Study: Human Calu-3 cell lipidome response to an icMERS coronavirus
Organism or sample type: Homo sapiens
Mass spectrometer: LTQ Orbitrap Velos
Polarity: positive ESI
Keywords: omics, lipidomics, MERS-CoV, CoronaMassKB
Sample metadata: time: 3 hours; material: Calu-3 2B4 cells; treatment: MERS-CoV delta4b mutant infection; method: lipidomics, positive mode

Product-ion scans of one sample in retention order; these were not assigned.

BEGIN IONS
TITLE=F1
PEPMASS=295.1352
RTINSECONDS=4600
278.110 12
277.103 100
267.310 7
259.288 10
253.164 8
251.287 7
249.198 10
239.152 4
237.132 26
236.162 6
235.112 18
233.166 3
225.152 3
221.120 10
217.137 3
207.055 7
201.151 3
193.109 4
181.101 4
179.083 14
177.082 4
165.066 5
149.098 4
137.060 5
123.057 9
111.025 3
109.082 3
95.055 5
END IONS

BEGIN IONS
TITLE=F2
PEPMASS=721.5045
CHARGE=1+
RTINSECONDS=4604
518.029 2
514.057 2
185.077 12
184.073 100
END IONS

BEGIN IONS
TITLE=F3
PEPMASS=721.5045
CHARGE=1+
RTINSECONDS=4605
704.677 26
703.421 100
687.810 8
685.597 14
679.628 11
678.731 7
664.366 12
663.507 28
662.513 23
661.642 52
660.928 12
659.724 12
647.566 20
636.325 21
633.644 9
597.452 24
593.489 12
589.600 10
578.363 11
574.702 8
573.754 7
520.632 11
519.534 7
499.431 8
483.590 8
465.407 7
356.420 10
184.076 68
END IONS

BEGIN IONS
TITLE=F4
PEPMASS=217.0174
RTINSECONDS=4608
200.119 10
199.062 44
198.160 5
189.148 6
184.822 2
183.180 3
181.167 2
176.015 5
175.174 23
173.083 53
171.029 2
166.954 2
159.119 3
157.903 14
157.056 100
155.097 24
128.902 3
119.099 2
115.075 13
114.002 14
111.073 5
59.088 16
END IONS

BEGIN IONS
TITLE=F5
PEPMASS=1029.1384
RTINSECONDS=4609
1012.219 100
1011.148 89
1008.449 10
998.902 9
992.648 14
984.792 11
983.177 9
971.450 32
970.131 25
969.021 47
947.269 7
944.451 25
942.274 7
930.866 9
927.088 7
926.100 7
888.224 12
883.966 11
881.719 10
881.012 10
873.544 14
867.153 10
782.658 8
772.942 9
585.651 8
504.460 7
390.126 7
295.049 11
END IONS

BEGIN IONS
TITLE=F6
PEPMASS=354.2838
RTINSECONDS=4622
337.251 26
336.341 27
318.166 5
312.265 5
296.198 5
295.209 2
294.215 5
267.197 2
223.913 2
175.038 56
102.995 100
END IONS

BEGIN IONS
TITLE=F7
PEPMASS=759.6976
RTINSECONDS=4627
743.696 4
742.568 17
741.556 44
724.704 5
723.838 6
717.681 5
716.882 3
701.962 7
701.016 15
699.687 16
697.778 4
685.844 4
675.244 6
674.214 6
671.629 5
657.645 4
618.179 3
505.161 5
504.206 8
503.282 5
496.491 3
474.999 4
421.358 4
391.429 55
282.154 3
281.213 3
185.191 4
183.991 100
END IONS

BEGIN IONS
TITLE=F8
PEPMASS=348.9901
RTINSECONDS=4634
335.223 43
331.253 89
330.281 45
291.151 53
288.986 52
271.188 40
261.144 59
249.290 46
248.069 40
184.986 100
181.147 44
179.027 57
178.930 47
162.002 53
155.847 45
152.834 45
151.145 47
150.068 49
149.134 48
131.848 43
123.117 90
123.081 87
121.102 62
116.968 80
109.102 80
95.085 69
END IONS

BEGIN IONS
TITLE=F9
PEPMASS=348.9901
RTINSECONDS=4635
332.145 9
331.249 100
330.278 17
321.269 6
313.293 13
307.127 21
306.255 7
305.197 9
303.312 12
301.225 4
291.070 28
290.102 16
289.110 31
287.263 4
279.316 5
275.151 5
267.066 15
250.162 4
243.034 5
225.149 4
215.210 4
211.020 4
204.080 4
197.129 3
190.952 4
186.978 5
179.115 12
173.220 4
END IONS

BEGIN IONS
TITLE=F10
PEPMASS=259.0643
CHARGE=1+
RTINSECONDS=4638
242.783 5
242.131 52
241.177 100
240.184 25
231.158 9
224.125 5
223.180 9
216.985 70
216.141 13
215.144 20
214.092 8
213.088 6
203.144 24
201.028 19
199.092 19
198.221 12
185.171 12
181.105 6
177.096 20
175.083 7
174.071 9
173.036 13
167.058 7
165.142 9
156.921 33
152.959 6
149.116 5
128.927 7
END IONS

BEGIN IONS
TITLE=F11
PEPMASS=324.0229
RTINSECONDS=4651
306.171 2
265.088 2
264.987 100
264.003 38
239.000 4
222.977 49
179.027 4
138.000 3
END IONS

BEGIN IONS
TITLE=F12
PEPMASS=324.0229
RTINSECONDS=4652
307.226 31
306.202 100
305.239 88
289.198 6
288.263 10
287.259 11
282.203 24
281.337 6
280.138 8
279.150 10
278.248 11
268.293 8
266.081 20
264.996 47
264.024 50
263.006 18
261.221 6
252.200 8
239.113 16
236.232 6
235.146 16
234.126 7
225.073 11
209.041 9
193.151 7
180.064 17
179.052 22
137.035 7
END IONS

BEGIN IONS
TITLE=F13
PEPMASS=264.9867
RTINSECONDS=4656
264.987 77
247.972 3
247.242 11
241.988 3
223.978 17
222.977 100
221.993 9
207.003 4
181.024 2
149.133 3
135.117 2
111.117 2
109.101 3
97.101 4
95.085 3
END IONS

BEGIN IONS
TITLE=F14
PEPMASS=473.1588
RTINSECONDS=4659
455.430 4
455.295 3
417.220 100
399.202 3
385.186 3
363.018 5
361.156 24
338.220 3
325.163 5
310.331 3
283.940 3
253.143 3
244.952 3
237.083 61
211.094 4
209.073 3
195.036 80
181.085 4
179.913 3
152.033 3
116.968 6
110.937 2
104.992 10
103.075 10
END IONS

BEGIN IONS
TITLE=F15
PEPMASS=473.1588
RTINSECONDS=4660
456.215 6
455.465 27
454.473 8
437.442 2
431.211 3
429.452 3
417.316 57
416.674 3
415.275 10
414.293 3
413.284 10
399.134 5
389.311 5
388.246 3
385.268 5
363.144 2
341.277 2
291.005 2
289.085 2
287.169 2
237.072 100
195.076 10
END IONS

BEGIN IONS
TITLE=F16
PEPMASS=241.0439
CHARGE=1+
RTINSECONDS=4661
199.035 7
187.004 5
182.992 54
182.008 8
181.979 57
181.170 7
181.024 52
180.995 11
177.009 9
165.965 4
163.997 42
163.969 17
162.986 2
158.008 11
141.965 2
140.981 11
139.997 100
139.969 19
138.985 3
138.000 2
122.971 4
END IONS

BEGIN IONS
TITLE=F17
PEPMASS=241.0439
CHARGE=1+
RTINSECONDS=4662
224.159 3
223.208 26
222.153 7
205.106 7
199.048 10
195.034 3
183.071 3
181.937 33
180.974 100
180.006 4
END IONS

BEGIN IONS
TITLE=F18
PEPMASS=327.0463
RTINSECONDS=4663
269.087 3
267.994 7
267.009 38
266.986 100
266.006 20
249.974 12
233.037 2
224.979 36
223.995 22
197.078 3
183.023 9
174.992 6
163.035 2
141.996 3
133.086 3
98.984 13
END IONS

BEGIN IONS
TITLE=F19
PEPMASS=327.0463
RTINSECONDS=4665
318.199 3
310.177 9
309.184 45
308.215 18
299.320 4
285.109 12
284.315 5
283.131 5
269.124 8
268.097 9
267.019 100
266.068 9
253.179 10
250.952 38
245.080 9
239.119 5
235.094 3
217.232 2
211.023 4
197.055 13
195.135 2
183.018 15
177.005 8
174.904 7
164.058 3
137.005 5
133.048 8
123.043 6
END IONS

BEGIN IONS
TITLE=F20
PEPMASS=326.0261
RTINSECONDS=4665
266.990 100
266.006 46
265.005 3
224.979 18
223.978 4
222.994 2
END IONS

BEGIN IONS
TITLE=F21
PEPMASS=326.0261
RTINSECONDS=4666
309.300 24
308.250 70
307.288 34
290.262 10
284.116 14
283.223 11
282.254 4
280.346 4
271.249 4
268.125 10
267.141 27
265.995 100
265.079 13
263.259 6
252.291 6
251.142 8
244.098 3
241.109 5
238.083 5
237.134 7
209.122 4
208.194 3
195.175 3
193.113 4
183.185 4
182.078 4
181.118 8
135.866 3
END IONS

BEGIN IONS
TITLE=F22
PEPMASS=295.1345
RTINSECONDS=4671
278.178 16
277.210 100
259.240 11
253.025 12
249.266 10
239.246 4
238.193 5
237.171 31
236.158 5
235.118 27
234.245 6
233.182 4
231.234 4
223.149 5
221.201 9
211.205 4
207.178 8
195.050 5
193.069 6
181.146 5
178.966 28
167.132 4
157.080 4
149.126 3
137.068 9
123.060 6
99.135 5
97.127 4
END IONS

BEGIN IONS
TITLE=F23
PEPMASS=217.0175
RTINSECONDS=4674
199.148 54
198.132 15
189.136 5
188.084 3
183.165 2
181.141 4
175.033 10
173.055 36
162.902 2
160.124 4
159.077 5
157.895 19
156.993 100
154.991 25
145.170 3
140.083 3
135.023 2
133.009 4
129.055 3
121.035 4
115.078 11
114.085 6
112.020 3
110.984 4
99.941 3
74.072 2
59.053 38
END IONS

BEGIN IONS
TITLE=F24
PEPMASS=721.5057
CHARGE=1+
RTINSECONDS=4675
675.326 2
633.708 6
632.707 12
600.831 2
567.624 7
566.620 8
549.310 4
529.219 2
465.201 2
452.502 2
400.992 2
399.275 2
362.796 2
339.383 4
338.378 41
324.358 2
271.143 3
207.965 3
185.078 6
184.073 100
END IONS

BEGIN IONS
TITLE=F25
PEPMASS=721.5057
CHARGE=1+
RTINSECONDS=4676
704.691 43
703.643 100
702.709 48
691.833 13
686.714 15
685.838 20
685.038 18
679.853 15
677.879 19
663.382 38
662.578 31
661.595 86
637.156 21
636.398 31
633.848 44
632.824 38
623.784 13
619.310 13
605.630 11
597.607 23
594.693 10
567.800 46
566.666 44
438.099 10
375.001 13
339.415 10
326.300 16
184.018 52
END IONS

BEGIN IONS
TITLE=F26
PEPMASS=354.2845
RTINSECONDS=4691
337.273 22
336.199 20
318.226 3
308.273 3
296.200 3
295.118 3
294.140 5
175.053 53
102.999 100
END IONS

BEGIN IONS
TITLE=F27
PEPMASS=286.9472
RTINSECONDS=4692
270.200 13
269.214 44
268.188 27
259.235 6
246.142 4
245.047 18
244.042 14
242.981 10
241.256 6
229.010 21
228.262 4
227.130 28
226.164 5
225.082 3
219.171 3
213.134 3
204.947 22
202.103 3
190.188 3
182.925 2
177.136 7
167.137 5
155.096 7
139.098 3
125.075 3
123.078 3
121.150 2
104.912 100
END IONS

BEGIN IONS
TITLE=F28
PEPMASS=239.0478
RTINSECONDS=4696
222.186 3
197.040 40
196.040 100
195.036 48
182.154 6
180.995 38
180.011 5
179.027 89
162.001 27
156.011 4
138.985 4
138.001 52
134.979 4
117.971 18
116.968 39
END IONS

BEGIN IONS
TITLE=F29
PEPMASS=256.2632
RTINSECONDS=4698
241.278 7
239.139 62
238.132 100
228.266 6
221.150 14
220.277 15
214.121 26
213.257 6
212.218 5
210.236 10
209.180 5
198.105 15
197.123 13
196.072 40
192.128 6
184.190 4
183.112 7
181.181 5
175.017 5
172.134 5
170.983 4
169.208 5
139.161 7
138.092 4
125.071 6
95.122 4
88.107 5
85.091 4
END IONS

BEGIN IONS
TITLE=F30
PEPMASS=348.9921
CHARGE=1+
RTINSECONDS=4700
340.749 35
331.250 43
288.983 52
224.775 33
217.163 32
184.987 93
179.027 55
158.924 30
138.001 56
137.098 41
135.117 45
132.162 31
125.913 29
123.081 56
116.967 41
109.101 44
104.992 100
95.085 64
END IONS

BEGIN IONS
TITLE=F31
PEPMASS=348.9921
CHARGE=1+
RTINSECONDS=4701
341.068 5
340.140 9
332.205 17
331.254 100
330.311 19
313.389 15
307.174 17
306.227 6
305.318 16
303.226 11
291.077 30
289.979 7
289.141 35
275.136 6
273.162 7
267.038 25
265.005 6
261.212 7
209.076 8
207.144 8
205.158 7
197.110 6
195.203 11
193.106 6
187.057 6
179.139 14
165.163 10
151.103 6
END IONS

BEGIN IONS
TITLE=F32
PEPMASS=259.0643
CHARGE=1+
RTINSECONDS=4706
242.162 35
241.188 100
240.171 28
231.224 11
223.253 6
217.111 83
213.079 7
201.045 13
200.081 6
199.117 26
198.226 25
184.878 4
183.059 4
181.103 5
179.128 5
177.065 16
174.031 12
163.157 4
161.071 5
156.979 26
156.121 5
149.099 6
147.090 7
141.061 4
133.010 5
131.055 4
89.873 13
58.031 5
END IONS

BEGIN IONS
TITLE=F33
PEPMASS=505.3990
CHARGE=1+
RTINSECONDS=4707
497.435 7
496.828 17
489.217 3
488.399 30
487.468 100
486.540 12
469.505 13
463.325 5
461.286 8
459.376 5
447.353 27
445.223 39
443.531 6
441.883 3
431.362 6
429.320 4
423.200 14
421.171 5
420.236 7
417.324 8
411.323 3
375.189 5
362.377 3
361.311 5
359.360 4
343.087 4
329.251 4
321.160 4
END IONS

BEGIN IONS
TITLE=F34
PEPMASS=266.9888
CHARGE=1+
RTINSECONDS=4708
250.269 7
249.171 100
248.176 51
239.212 3
231.214 14
225.144 10
224.149 8
223.157 5
221.264 11
211.123 9
209.143 18
208.116 5
207.146 19
206.214 5
203.185 11
193.091 9
190.979 4
189.057 3
183.158 4
179.098 10
169.053 25
165.165 3
163.187 7
149.119 5
137.056 4
122.989 17
111.076 5
109.137 3
END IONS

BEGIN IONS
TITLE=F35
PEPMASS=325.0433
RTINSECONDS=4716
308.260 10
307.243 100
306.171 22
289.206 13
283.085 13
282.191 6
279.288 6
267.080 19
266.016 19
265.047 71
264.181 8
263.310 9
251.209 4
243.244 4
241.065 4
239.265 3
237.181 4
223.139 4
213.101 4
207.230 3
205.072 4
193.070 10
191.244 4
183.124 4
181.029 23
179.043 5
167.063 4
151.112 4
END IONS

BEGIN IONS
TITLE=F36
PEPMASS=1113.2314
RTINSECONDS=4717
1096.189 88
1095.255 100
1083.302 14
1077.363 37
1075.768 13
1070.356 31
1069.247 16
1054.047 32
1053.192 64
1052.046 14
1047.113 14
1035.906 14
1031.840 20
1028.774 57
1026.042 15
1024.814 16
1016.844 13
1007.596 21
997.411 12
993.847 16
973.577 18
957.871 22
955.203 15
951.063 24
925.886 15
881.638 18
861.019 15
837.625 19
END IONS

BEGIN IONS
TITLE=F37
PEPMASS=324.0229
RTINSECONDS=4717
264.987 100
264.004 42
239.000 4
222.977 33
179.027 3
138.001 2
END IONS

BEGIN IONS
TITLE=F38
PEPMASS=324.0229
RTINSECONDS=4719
307.257 28
306.352 100
305.261 66
296.331 6
295.350 4
282.305 10
281.156 8
280.229 5
279.261 5
278.244 13
277.165 11
268.220 7
267.197 4
266.209 13
265.099 30
264.132 46
263.243 20
261.188 6
250.300 6
249.222 6
239.108 9
236.184 7
225.164 4
223.207 7
221.164 6
181.090 5
180.069 8
179.024 28
END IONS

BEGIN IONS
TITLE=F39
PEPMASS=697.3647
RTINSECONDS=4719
603.710 5
479.189 5
312.297 18
311.295 100
272.059 5
209.768 6
154.917 7
146.982 7
95.086 8
END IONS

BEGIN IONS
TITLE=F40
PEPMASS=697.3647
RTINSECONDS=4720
680.552 62
679.858 94
679.047 45
665.335 9
661.760 8
660.958 15
639.821 31
638.952 100
637.453 52
636.638 26
623.463 10
615.727 8
615.049 10
613.938 8
613.052 14
611.989 23
607.588 9
599.509 69
591.129 8
577.469 16
573.631 11
551.492 10
511.176 8
509.262 9
339.989 14
323.258 30
312.287 15
311.275 63
END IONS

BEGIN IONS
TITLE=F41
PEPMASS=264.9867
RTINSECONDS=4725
264.987 75
247.972 2
247.242 9
241.988 3
223.978 15
222.977 100
221.993 8
207.003 3
149.133 2
135.117 2
111.117 2
109.101 3
97.101 3
95.085 3
END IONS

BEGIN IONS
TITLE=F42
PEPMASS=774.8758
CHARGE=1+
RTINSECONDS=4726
774.878 100
731.498 1
633.520 1
184.073 14
164.009 1
END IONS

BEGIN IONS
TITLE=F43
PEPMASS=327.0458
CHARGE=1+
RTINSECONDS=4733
267.993 8
267.011 24
266.987 100
266.006 17
249.975 14
245.150 2
233.036 7
224.979 59
223.995 28
216.990 2
197.079 3
183.023 5
174.993 4
153.070 4
141.996 3
98.984 16
END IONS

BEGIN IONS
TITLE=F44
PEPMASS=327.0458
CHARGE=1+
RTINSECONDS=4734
310.225 13
309.199 51
308.177 17
291.267 6
285.180 13
283.278 3
282.274 4
281.206 4
269.105 9
268.096 9
266.906 100
253.174 8
252.227 3
250.993 34
245.023 9
239.064 3
237.211 3
221.127 3
205.196 3
197.039 9
195.236 4
182.905 6
181.008 6
177.068 6
174.977 4
136.986 9
133.031 8
123.018 6
END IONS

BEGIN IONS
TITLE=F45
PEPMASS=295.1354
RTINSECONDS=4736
278.254 22
277.206 100
276.174 12
267.215 6
266.209 3
259.284 11
254.019 4
253.143 10
251.164 7
249.244 10
238.171 4
237.043 34
235.175 23
234.123 5
231.241 3
221.134 4
207.146 6
206.178 3
197.018 4
195.038 3
181.097 5
179.068 22
177.222 4
159.156 5
157.123 4
137.051 5
123.059 8
99.062 5
END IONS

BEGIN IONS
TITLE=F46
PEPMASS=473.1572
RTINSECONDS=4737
417.219 67
361.157 64
305.094 13
296.943 6
287.117 3
273.983 3
254.952 3
237.082 25
205.045 3
195.036 100
184.986 3
181.083 4
141.873 3
135.071 3
127.878 3
116.968 19
109.101 4
104.992 14
103.075 6
END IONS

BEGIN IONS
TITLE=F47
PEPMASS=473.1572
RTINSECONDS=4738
464.694 3
456.279 7
455.436 21
454.422 6
437.376 6
431.238 3
429.258 2
417.272 80
415.314 14
414.366 5
413.256 11
412.410 5
399.286 3
390.888 6
389.150 3
388.168 6
361.102 4
341.246 3
329.321 2
313.228 2
307.226 2
291.060 5
287.112 4
255.264 2
237.025 100
194.998 12
END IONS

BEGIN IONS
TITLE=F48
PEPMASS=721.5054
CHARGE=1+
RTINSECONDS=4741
713.150 15
704.540 27
703.703 100
702.896 39
685.817 25
675.752 10
663.604 40
662.507 29
661.390 88
659.193 18
645.146 12
639.347 14
637.437 13
636.426 27
605.653 14
598.620 10
597.792 28
580.722 14
577.779 10
561.950 12
547.797 11
537.686 13
533.556 12
492.594 9
483.434 13
469.511 11
397.372 11
184.089 62
END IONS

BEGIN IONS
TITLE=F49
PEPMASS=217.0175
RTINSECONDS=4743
200.247 3
199.156 45
181.111 3
175.091 14
173.114 29
171.096 2
158.103 7
157.028 100
155.864 5
155.017 44
147.138 2
134.957 2
132.975 3
129.170 4
128.122 3
115.032 14
114.025 4
111.065 3
59.088 22
END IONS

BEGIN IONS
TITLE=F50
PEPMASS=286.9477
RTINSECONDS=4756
270.273 8
269.273 31
258.302 2
255.142 2
251.201 4
245.204 15
244.087 8
243.226 3
241.255 3
229.084 20
228.239 9
227.046 18
226.137 6
223.124 3
213.200 7
205.216 9
203.125 4
201.135 3
195.134 3
191.228 3
187.094 4
185.068 3
183.059 2
177.130 3
163.165 3
155.016 7
123.105 2
104.934 100
END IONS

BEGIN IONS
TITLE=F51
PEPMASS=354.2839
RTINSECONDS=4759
337.304 26
336.292 18
326.341 2
312.157 3
297.192 4
296.052 3
295.101 4
294.225 7
181.932 3
175.015 47
102.998 100
END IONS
